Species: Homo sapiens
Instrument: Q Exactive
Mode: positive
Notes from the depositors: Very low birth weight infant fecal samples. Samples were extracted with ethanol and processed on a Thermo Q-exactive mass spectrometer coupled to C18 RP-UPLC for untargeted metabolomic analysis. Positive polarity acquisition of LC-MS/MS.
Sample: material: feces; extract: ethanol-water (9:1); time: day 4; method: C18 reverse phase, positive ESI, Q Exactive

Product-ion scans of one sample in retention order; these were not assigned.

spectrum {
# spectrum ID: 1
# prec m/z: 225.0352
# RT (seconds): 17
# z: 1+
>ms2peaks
116.992	999
104.993	813
135.003	512
62.982	149
207.111	61
}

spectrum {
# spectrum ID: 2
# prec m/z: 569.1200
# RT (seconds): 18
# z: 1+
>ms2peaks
511.164	999
365.106	459
512.168	234
366.110	75
}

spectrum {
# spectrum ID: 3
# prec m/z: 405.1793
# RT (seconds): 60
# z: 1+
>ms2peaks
245.070	999
217.075	488
199.064	352
227.059	191
359.176	117
263.080	92
246.074	89
341.165	64
}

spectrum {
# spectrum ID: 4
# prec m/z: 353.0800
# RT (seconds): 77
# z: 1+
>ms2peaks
353.085	999
236.060	706
254.069	391
207.033	224
298.060	129
140.069	127
225.044	83
280.050	80
286.690	59
309.171	58
}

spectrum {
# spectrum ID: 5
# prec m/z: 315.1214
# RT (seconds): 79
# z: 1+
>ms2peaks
149.060	999
87.044	322
105.034	161
150.063	103
175.097	92
}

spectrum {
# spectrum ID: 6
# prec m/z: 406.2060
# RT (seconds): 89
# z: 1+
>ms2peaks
303.086	999
151.039	524
104.071	387
304.089	184
123.044	175
165.055	102
139.039	96
181.086	89
163.039	88
152.042	88
181.049	48
87.044	47
}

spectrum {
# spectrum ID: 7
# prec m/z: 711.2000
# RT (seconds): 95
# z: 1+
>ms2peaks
127.039	999
139.039	723
163.039	432
291.086	365
247.060	297
123.044	291
135.044	204
289.071	201
287.056	161
271.059	159
275.054	152
151.039	131
409.091	100
165.055	96
257.044	88
259.061	70
283.062	64
301.070	56
73.029	51
427.104	45
447.350	44
}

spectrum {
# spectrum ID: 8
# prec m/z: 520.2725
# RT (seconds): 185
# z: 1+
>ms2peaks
107.086	999
81.070	821
133.101	732
95.086	708
109.101	708
125.096	704
121.101	579
147.117	547
93.070	532
466.285	529
123.081	512
119.086	478
159.117	462
105.070	456
135.117	450
175.112	448
89.060	423
145.101	419
97.065	415
85.065	404
149.096	398
69.070	394
173.133	392
109.065	385
95.049	384
67.055	377
71.049	373
131.086	364
137.096	363
135.080	360
83.050	357
99.081	353
157.102	349
79.054	346
227.127	345
161.133	334
}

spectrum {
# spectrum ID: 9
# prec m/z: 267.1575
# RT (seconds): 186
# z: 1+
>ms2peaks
267.157	999
249.185	102
89.060	84
133.101	79
81.070	75
73.029	74
209.118	74
99.081	74
95.086	73
107.086	72
71.086	72
93.070	67
121.101	65
125.096	61
143.107	58
249.149	58
109.029	56
123.081	54
99.044	52
109.065	51
67.055	50
69.070	49
71.050	49
85.065	48
109.101	48
207.137	47
231.139	44
95.049	44
57.070	44
119.086	43
147.117	42
208.105	42
151.112	42
111.081	42
163.113	42
83.049	39
}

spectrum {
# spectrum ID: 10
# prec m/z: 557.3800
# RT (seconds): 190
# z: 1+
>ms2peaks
125.096	999
95.086	929
109.101	923
143.107	920
107.086	896
81.070	887
133.101	686
123.081	666
121.101	619
119.086	619
127.112	599
93.070	547
59.050	543
89.060	526
99.081	511
71.049	502
149.096	495
97.065	479
109.065	469
147.117	465
69.070	453
159.117	448
145.101	443
67.055	424
99.044	424
135.081	417
111.081	414
127.076	400
155.107	399
163.112	398
173.133	390
153.091	387
95.049	386
105.070	383
135.117	381
83.086	379
}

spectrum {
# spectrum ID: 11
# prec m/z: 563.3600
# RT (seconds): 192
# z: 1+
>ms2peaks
563.357	999
169.122	396
95.086	340
81.070	339
125.096	335
59.050	318
107.086	313
227.128	306
126.022	298
109.101	245
93.070	231
213.112	228
121.101	223
199.097	207
97.065	195
149.096	188
83.049	186
141.128	182
133.101	176
89.060	175
67.055	174
95.049	169
97.101	169
189.112	163
109.065	162
105.070	161
167.107	161
99.044	151
163.112	150
83.086	140
111.081	139
131.086	132
69.070	129
123.081	125
143.070	124
55.055	123
}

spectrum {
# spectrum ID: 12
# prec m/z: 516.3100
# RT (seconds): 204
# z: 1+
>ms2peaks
125.096	999
95.086	884
81.070	724
109.101	708
99.044	637
107.086	626
227.128	593
121.101	566
133.102	484
93.070	478
71.050	474
119.086	408
85.065	400
123.080	399
95.049	398
89.060	396
149.096	386
67.055	384
97.065	379
59.050	370
163.113	370
105.070	365
151.112	361
153.091	360
97.101	358
111.081	341
131.086	340
83.049	318
83.086	318
135.080	313
167.107	312
135.117	311
145.101	311
147.117	309
183.100	307
127.112	303
}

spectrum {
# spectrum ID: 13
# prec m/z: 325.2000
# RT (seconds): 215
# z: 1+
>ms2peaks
151.076	999
289.180	895
179.107	858
325.199	790
109.101	764
95.086	750
81.070	747
57.070	722
307.190	661
93.070	609
70.066	603
107.086	528
137.096	526
173.118	508
67.055	506
83.086	447
123.081	441
155.107	405
71.086	404
121.101	402
125.096	396
165.091	376
55.055	363
69.070	363
99.044	363
79.055	358
149.096	346
153.091	339
119.085	337
99.080	334
87.044	333
111.081	331
145.101	328
133.101	319
91.054	302
95.049	297
}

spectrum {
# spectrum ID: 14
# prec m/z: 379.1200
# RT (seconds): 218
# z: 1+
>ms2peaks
379.116	999
127.112	121
69.070	120
95.086	118
343.212	106
89.060	106
57.070	95
81.070	95
121.101	88
125.096	87
109.101	86
133.101	85
143.070	77
83.086	74
163.076	72
70.065	72
107.086	71
155.107	71
93.070	71
133.086	64
99.044	62
71.086	60
109.065	57
147.117	56
67.055	56
209.117	55
201.149	55
105.034	53
99.080	53
71.049	53
199.096	51
97.101	51
119.085	49
145.102	48
55.055	46
123.117	44
}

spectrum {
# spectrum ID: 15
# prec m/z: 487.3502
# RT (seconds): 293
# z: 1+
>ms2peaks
469.331	999
470.335	383
423.326	250
315.180	109
121.063	92
89.058	91
424.329	79
133.083	71
137.130	69
165.088	59
95.084	53
285.185	52
381.317	48
441.335	46
}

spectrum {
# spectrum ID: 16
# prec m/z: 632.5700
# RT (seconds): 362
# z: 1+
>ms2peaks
283.263	999
264.268	349
284.266	176
57.070	62
265.272	58
71.086	47
59.050	42
}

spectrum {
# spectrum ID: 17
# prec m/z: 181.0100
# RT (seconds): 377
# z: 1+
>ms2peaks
116.972	999
139.988	880
140.996	170
98.961	94
164.082	60
125.972	50
}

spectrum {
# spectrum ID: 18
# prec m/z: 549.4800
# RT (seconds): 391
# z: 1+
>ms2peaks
549.486	999
87.044	406
59.050	293
418.912	94
}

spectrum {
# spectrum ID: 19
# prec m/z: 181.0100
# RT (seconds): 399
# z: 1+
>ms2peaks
116.972	999
139.988	988
140.996	195
138.103	136
140.082	118
164.082	93
98.961	83
139.098	80
59.061	61
125.972	59
121.065	55
141.066	47
140.069	42
139.087	41
}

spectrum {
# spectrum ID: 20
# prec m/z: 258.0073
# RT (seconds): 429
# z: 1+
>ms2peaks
87.977	999
104.008	696
190.020	243
80.948	152
105.004	150
147.014	148
90.977	71
148.009	68
155.965	46
}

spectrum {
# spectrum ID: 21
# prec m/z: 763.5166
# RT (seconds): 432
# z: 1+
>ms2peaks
101.071	999
59.061	366
60.045	108
}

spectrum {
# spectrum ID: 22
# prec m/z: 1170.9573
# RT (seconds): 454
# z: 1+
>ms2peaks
73.065	999
145.122	187
55.055	123
}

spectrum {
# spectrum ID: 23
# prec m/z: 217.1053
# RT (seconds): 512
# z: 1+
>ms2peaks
217.106	999
149.012	472
177.008	341
194.944	297
155.070	194
131.001	146
173.081	141
157.026	140
111.044	97
167.023	95
176.972	91
195.018	45
199.096	41
89.060	36
101.060	31
181.087	30
128.951	30
129.055	28
56.965	23
183.102	21
146.962	20
}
